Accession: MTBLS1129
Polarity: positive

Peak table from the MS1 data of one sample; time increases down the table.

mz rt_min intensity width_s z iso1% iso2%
381.082 0.37 4.9e4 2 1 12 8
283.020 0.37 2.3e4 2 - - -
284.085 0.37 7.4e3 3 - - -
324.051 0.37 6.5e3 2 - - -
730.248 0.37 5.8e3 3 - - -
340.024 0.37 5.5e3 3 - - -
746.224 0.37 4.6e3 2 - - -
362.013 0.37 4.2e3 1 - - -
255.068 0.37 3.8e3 2 - - -
527.165 0.37 4.6e4 2 1 16 -
543.139 0.37 4.4e4 2 1 15 8
288.249 0.37 3.3e4 2 - - -
114.067 0.37 1.4e4 2 - - -
129.066 0.37 1.1e4 2 - - -
171.151 0.37 1.0e4 2 - - -
292.108 0.37 9.6e3 3 - - -
90.055 0.38 5.1e4 2 - - -
449.082 0.38 5.0e4 2 - - -
146.118 0.38 4.3e4 2 - - -
332.099 0.38 1.9e4 2 - - -
348.073 0.38 1.8e4 3 - - -
298.055 0.38 1.6e4 2 - - -
264.121 0.38 1.6e4 2 - - -
487.038 0.38 1.0e4 2 - - -
138.055 0.38 5.9e3 3 - - -
568.192 0.38 5.4e3 2 - - -
471.063 0.38 5.0e3 1 - - -
584.167 0.38 4.9e3 2 - - -
451.082 0.38 4.7e3 1 - - -
503.008 0.38 4.5e3 2 - - -
689.220 0.38 2.9e4 2 1 20 -
705.195 0.38 2.6e4 2 1 22 12
102.091 0.38 2.1e4 2 - - -
244.082 0.38 1.2e4 2 - - -
308.093 0.38 4.5e3 2 - - -
247.044 0.39 3.8e4 2 - - -
345.217 0.39 8.6e3 2 - - -
317.195 0.39 7.1e3 3 - - -
851.274 0.39 6.3e3 2 - - -
369.253 0.39 6.1e3 2 1 22 -
314.086 0.39 5.9e3 3 - - -
867.253 0.39 4.5e3 1 - - -
329.196 0.39 4.4e3 3 - - -
403.089 0.39 3.9e3 2 - - -
361.190 0.40 1.9e4 2 1 16 45
517.269 0.40 1.3e4 2 1 29 -
112.050 0.40 1.2e4 2 - - -
263.018 0.40 1.1e4 3 - - -
346.043 0.40 9.1e3 2 - - -
360.226 0.40 8.7e3 2 - - -
461.278 0.40 8.6e3 2 - - -
324.060 0.40 8.4e3 2 - - -
371.117 0.40 8.2e3 1 - - -
228.081 0.40 7.6e3 2 - - -
272.173 0.40 6.8e3 2 - - -
374.219 0.40 6.2e3 2 - - -
343.213 0.40 6.2e3 1 - - -
194.050 0.40 6.2e3 2 - - -
484.120 0.40 6.0e3 2 - - -
330.061 0.40 5.7e3 2 - - -
170.075 0.40 5.5e3 1 - - -
238.042 0.40 5.4e3 3 - - -
542.374 0.40 5.0e3 1 - - -
386.244 0.40 4.9e3 2 - - -
546.307 0.40 4.5e3 2 - - -
229.121 0.40 4.3e3 1 - - -
188.130 0.40 1.7e4 1 - - -
136.062 0.40 1.2e4 2 - - -
327.071 0.40 9.7e3 2 - - -
152.057 0.40 6.6e3 2 - - -
187.109 0.40 4.9e3 2 - - -
189.126 0.40 4.9e3 1 - - -
375.227 0.40 4.1e3 3 1 24 -
125.071 0.40 3.9e3 2 - - -
192.161 0.41 1.1e4 2 - - -
172.134 0.41 5.2e3 2 - - -
275.939 0.41 5.0e3 3 - - -
223.965 0.41 3.9e3 8 - - -
193.931 0.41 6.5e3 8 - - -
161.981 0.41 5.8e3 8 - - -
136.932 0.42 1.7e4 9 - - -
147.113 0.42 4.0e3 7 - - -
265.023 0.42 8.8e3 3 - - -
236.073 0.43 1.0e4 7 - - -
279.096 0.43 5.2e3 6 - - -
218.986 0.44 1.0e4 3 - - -
204.998 0.44 7.1e3 8 - - -
179.991 0.44 3.9e3 9 - - -
265.026 0.44 9.3e3 5 - - -
195.970 0.46 2.0e4 9 - - -
218.983 0.46 9.5e3 7 - - -
172.977 0.46 3.8e3 5 - - -
169.042 0.47 4.3e3 3 - - -
232.016 0.48 7.8e3 4 - - -
123.040 0.48 5.3e3 7 - - -
159.969 0.50 9.1e3 6 - - -
255.006 0.50 4.0e3 2 - - -
214.918 0.51 7.4e3 3 - - -
187.058 0.51 5.4e3 5 - - -
156.041 0.51 5.4e3 4 - - -
167.014 0.51 4.1e3 6 - - -
160.133 0.52 1.5e4 3 - - -
136.062 0.52 7.7e3 2 - - -
316.057 0.52 3.5e4 1 - - -
241.982 0.52 2.8e4 2 - - -
194.156 0.52 1.3e4 1 - - -
88.023 0.52 1.2e4 1 - - -
131.087 0.52 1.2e4 1 - - -
202.039 0.53 1.3e4 2 - - -
258.110 0.53 4.1e3 4 - - -
205.100 0.54 1.9e4 1 - - -
186.112 0.54 1.4e4 2 - - -
196.987 0.54 1.3e4 2 - - -
327.067 0.54 1.2e4 2 - - -
371.113 0.54 9.2e3 2 - - -
267.056 0.54 8.0e3 2 - - -
228.081 0.54 6.7e3 3 - - -
210.017 0.54 6.0e3 2 - - -
282.047 0.54 5.8e3 1 - - -
192.007 0.54 5.6e3 1 - - -
515.146 0.54 5.0e3 2 2 39 -
484.117 0.54 4.4e3 2 - - -
112.051 0.54 1.9e4 2 - - -
361.183 0.54 1.8e4 2 1 15 -
324.059 0.54 1.0e4 2 - - -
262.130 0.54 8.8e3 2 - - -
346.037 0.54 7.4e3 5 - - -
368.988 0.54 6.8e3 2 - - -
279.092 0.54 6.0e3 18 - - -
362.008 0.54 5.6e3 4 - - -
172.132 0.54 4.6e3 1 - - -
259.134 0.54 4.4e3 2 - - -
124.038 0.55 1.6e4 1 - - -
192.159 0.55 1.1e4 2 1 11 -
234.028 0.55 9.6e3 2 - - -
348.069 0.55 6.4e3 4 - - -
188.023 0.55 3.3e4 3 - - -
237.027 0.55 2.1e4 2 - - -
170.012 0.55 1.7e4 3 - - -
152.003 0.55 1.6e4 2 1 6 -
226.961 0.55 1.5e4 3 - - -
201.007 0.55 1.3e4 2 - - -
110.974 0.55 1.1e4 3 - - -
309.047 0.55 1.1e4 2 - - -
136.024 0.55 8.9e3 2 - - -
206.033 0.55 7.2e3 3 - - -
119.018 0.55 6.4e3 1 - - -
220.023 0.55 5.5e3 3 - - -
260.043 0.55 3.9e3 2 - - -
113.963 0.56 2.1e4 216 1 6 -
110.010 0.56 1.7e4 9 - - -
297.014 0.56 9.4e3 2 - - -
252.988 0.56 8.5e3 2 - - -
139.018 0.56 8.3e3 7 - - -
393.000 0.56 5.7e3 3 - - -
154.033 0.56 5.2e3 3 - - -
365.004 0.56 4.0e3 2 - - -
315.023 0.56 3.9e3 2 - - -
377.025 0.56 3.8e3 2 - - -
424.992 0.56 3.8e3 2 1 24 -
134.116 0.56 3.4e4 2 - - -
346.997 0.56 1.5e4 3 - - -
145.049 0.56 7.3e3 2 - - -
204.380 0.56 5.2e3 1 - - -
158.505 0.56 5.1e3 3 - - -
167.509 0.56 5.0e3 3 - - -
302.969 0.57 8.0e3 4 - - -
96.043 0.57 4.9e3 2 - - -
337.054 0.58 4.8e3 2 - - -
135.027 0.58 4.1e3 2 - - -
308.090 0.59 5.0e4 3 1 10 5
265.023 0.59 2.2e4 4 - - -
324.044 0.59 2.1e4 2 1 11 6
401.061 0.59 5.0e3 2 - - -
357.036 0.60 2.7e4 2 1 17 -
110.034 0.60 2.6e4 2 - - -
193.003 0.60 2.2e4 3 - - -
205.021 0.60 2.0e4 3 - - -
272.967 0.60 1.9e4 2 - - -
311.030 0.60 1.6e4 2 - - -
295.063 0.60 1.2e4 3 - - -
156.019 0.60 8.8e3 2 - - -
120.019 0.60 6.3e3 3 - - -
108.513 0.60 5.1e3 2 - - -
341.061 0.60 4.6e3 2 1 37 -
288.027 0.60 4.5e3 2 - - -
374.026 0.60 1.9e4 2 - - -
237.989 0.60 1.7e4 3 - - -
409.001 0.60 1.7e4 3 1 12 -
117.518 0.60 9.6e3 3 - - -
236.970 0.60 9.1e3 3 - - -
216.017 0.60 5.1e3 2 - - -
499.025 0.61 5.2e3 3 - - -
126.524 0.61 3.9e3 3 - - -
166.071 0.62 4.1e3 3 - - -
258.943 0.63 5.3e3 4 - - -
347.023 0.63 4.8e3 4 - - -
404.015 0.63 4.0e3 4 - - -
422.027 0.63 4.0e3 5 - - -
110.008 0.64 1.3e4 3 - - -
